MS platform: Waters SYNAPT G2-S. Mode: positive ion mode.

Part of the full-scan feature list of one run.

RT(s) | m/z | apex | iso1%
182 | 181.123 | 7.4e2 | -
182 | 161.098 | 7.0e2 | -
182 | 265.106 | 4.7e2 | -
183 | 447.093 | 6.1e3 | 24
183 | 264.121 | 2.1e3 | -
183 | 369.153 | 6.8e2 | -
183 | 139.112 | 6.2e2 | -
183 | 277.106 | 5.7e2 | -
184 | 297.077 | 1.9e3 | -
184 | 209.154 | 6.5e2 | -
185 | 251.162 | 5.9e3 | -
185 | 383.113 | 3.6e3 | -
185 | 237.149 | 3.0e3 | -
185 | 219.138 | 1.7e3 | -
185 | 235.189 | 1.4e3 | -
185 | 440.202 | 6.9e2 | -
185 | 211.170 | 5.6e2 | -
185 | 247.083 | 5.2e2 | -
186 | 206.082 | 6.9e3 | -
186 | 289.077 | 3.3e3 | -
186 | 457.090 | 2.6e3 | -
186 | 149.060 | 2.0e3 | -
186 | 319.060 | 1.6e3 | -
186 | 222.071 | 1.5e3 | -
186 | 471.079 | 6.6e2 | -
186 | 330.228 | 5.8e2 | -
186 | 262.017 | 4.3e2 | -
187 | 232.055 | 7.4e3 | -
187 | 204.060 | 6.6e3 | -
187 | 248.050 | 4.2e3 | 14
187 | 276.045 | 3.6e3 | -
187 | 290.073 | 3.0e3 | -
187 | 244.029 | 2.2e3 | 14
187 | 339.571 | 2.0e3 | -
187 | 321.168 | 1.3e3 | -
187 | 144.081 | 1.0e3 | -
187 | 523.088 | 9.4e2 | -
187 | 193.159 | 5.4e2 | -
187 | 215.003 | 5.4e2 | -
187 | 487.058 | 4.2e2 | -
188 | 413.215 | 2.9e3 | 23
188 | 291.073 | 2.0e3 | -
188 | 313.162 | 1.9e3 | -
188 | 379.099 | 1.5e3 | -
188 | 181.087 | 1.2e3 | -
188 | 364.018 | 9.2e2 | -
188 | 297.168 | 6.8e2 | -
188 | 308.083 | 6.1e2 | -
188 | 354.021 | 5.3e2 | -
188 | 113.987 | 4.7e2 | -
189 | 273.076 | 7.2e3 | -
189 | 179.070 | 4.7e2 | -
190 | 255.134 | 6.7e3 | -
190 | 192.102 | 6.3e3 | -
190 | 321.103 | 1.6e3 | -
190 | 132.004 | 3.9e2 | -
191 | 193.008 | 2.4e3 | -
191 | 234.035 | 1.5e3 | -
191 | 206.040 | 1.2e3 | -
191 | 204.102 | 9.1e2 | -
191 | 105.070 | 7.5e2 | -
191 | 330.139 | 7.0e2 | -
191 | 207.065 | 5.8e2 | -
191 | 302.196 | 5.7e2 | -
191 | 195.102 | 4.5e2 | -
191 | 276.126 | 4.1e2 | -
192 | 457.086 | 6.8e3 | 21
192 | 309.110 | 5.7e3 | -
192 | 107.050 | 5.6e3 | -
192 | 267.102 | 5.2e3 | -
192 | 133.065 | 5.0e3 | -
192 | 365.102 | 3.8e3 | -
192 | 226.144 | 3.5e3 | -
192 | 443.092 | 3.0e3 | -
192 | 147.045 | 3.0e3 | -
192 | 339.123 | 2.5e3 | -
192 | 255.102 | 2.5e3 | -
192 | 425.141 | 2.3e3 | -
192 | 397.087 | 2.2e3 | -
192 | 503.123 | 2.1e3 | -
192 | 484.118 | 1.9e3 | 30
192 | 473.052 | 1.9e3 | -
192 | 293.136 | 1.6e3 | -
192 | 463.098 | 1.5e3 | -
192 | 193.122 | 1.4e3 | -
192 | 381.091 | 1.4e3 | -
192 | 263.055 | 1.3e3 | -
192 | 189.055 | 1.2e3 | -
192 | 165.055 | 1.1e3 | -
192 | 207.034 | 1.1e3 | -
192 | 135.081 | 1.0e3 | -
192 | 219.065 | 1.0e3 | -
192 | 253.143 | 1.0e3 | -
192 | 151.112 | 9.3e2 | -
192 | 438.106 | 8.8e2 | -
192 | 489.098 | 8.2e2 | -
192 | 425.082 | 7.2e2 | -
192 | 337.107 | 6.9e2 | -
192 | 165.013 | 6.5e2 | -
192 | 137.060 | 6.5e2 | -
